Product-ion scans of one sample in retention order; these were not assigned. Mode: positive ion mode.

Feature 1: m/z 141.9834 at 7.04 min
{141.983, 3}; {120.024, 14}; {118.967, 83}; {113.964, 8}; {100.957, 6}; {90.948, 2}; {88.023, 41}; {79.018, 100}
{75.100, 6}; {74.097, 3}; {72.937, 10}; {70.013, 18}; {60.958, 12}; {60.045, 3}; {59.931, 13}; {58.961, 2}
{56.965, 12}; {56.943, 2}

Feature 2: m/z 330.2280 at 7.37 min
{307.212, 16}; {292.361, 3}; {239.113, 28}; {223.118, 6}; {221.104, 4}; {212.840, 3}; {171.014, 100}; {155.019, 20}
{153.004, 27}; {137.009, 3}; {121.989, 2}

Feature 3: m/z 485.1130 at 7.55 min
{485.112, 100}; {219.899, 8}; {93.094, 6}; {55.946, 5}

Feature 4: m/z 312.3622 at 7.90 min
{312.362, 100}; {274.344, 3}; {266.912, 5}; {248.900, 12}; {211.186, 3}; {174.900, 5}; {84.960, 3}; {84.101, 2}
{60.081, 2}; {57.084, 3}

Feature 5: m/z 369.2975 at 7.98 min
{369.298, 100}; {359.014, 7}; {278.207, 7}; {239.875, 7}; {220.067, 6}; {199.906, 7}; {173.950, 6}; {64.978, 5}

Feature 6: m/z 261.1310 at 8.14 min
{261.132, 100}; {122.018, 5}; {112.839, 5}; {68.030, 5}; {58.066, 5}

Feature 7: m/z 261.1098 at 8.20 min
{261.108, 100}; {236.169, 19}; {229.971, 20}; {140.170, 19}; {103.134, 17}; {90.941, 16}; {88.907, 14}

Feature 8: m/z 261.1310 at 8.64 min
{261.131, 100}; {175.844, 3}; {161.852, 4}; {57.070, 4}

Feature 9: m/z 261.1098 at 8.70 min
{261.109, 100}; {248.593, 19}; {225.238, 16}; {219.388, 17}; {171.286, 18}; {96.149, 16}; {72.296, 15}; {67.700, 14}
{60.105, 16}; {54.446, 14}; {51.681, 12}

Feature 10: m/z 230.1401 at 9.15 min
{230.143, 100}; {202.133, 9}; {148.087, 29}; {101.891, 6}; {58.066, 14}

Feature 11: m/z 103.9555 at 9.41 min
{62.930, 100}; {61.040, 38}; {60.045, 9}; {58.066, 15}

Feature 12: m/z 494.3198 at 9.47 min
{433.789, 6}; {421.226, 37}; {401.804, 6}; {365.168, 100}; {309.105, 56}; {253.042, 96}; {175.824, 5}; {132.089, 5}
{60.967, 4}; {57.070, 20}

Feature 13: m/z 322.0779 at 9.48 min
{300.062, 13}; {299.061, 100}; {283.031, 5}; {281.051, 14}; {91.045, 2}

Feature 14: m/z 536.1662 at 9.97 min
{503.109, 2}; {415.037, 7}; {359.029, 7}; {345.978, 2}; {344.977, 14}; {300.062, 13}; {299.062, 100}; {283.031, 6}
{281.051, 11}; {239.096, 10}; {225.043, 6}; {223.064, 5}; {221.085, 3}; {168.055, 3}; {167.056, 45}; {149.045, 19}
{91.058, 24}; {73.047, 14}

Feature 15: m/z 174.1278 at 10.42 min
{174.128, 100}; {132.081, 28}; {118.065, 8}

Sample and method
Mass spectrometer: Q Exactive
Sample: material: Sigma chemical standard mixture; run type: standard; method: C18 reversed-phase UHPLC, Q Exactive, LC-MS/MS
Dataset: ONR - Primary - Standards
Keywords: metabolomics, ONR, SEED, Standards
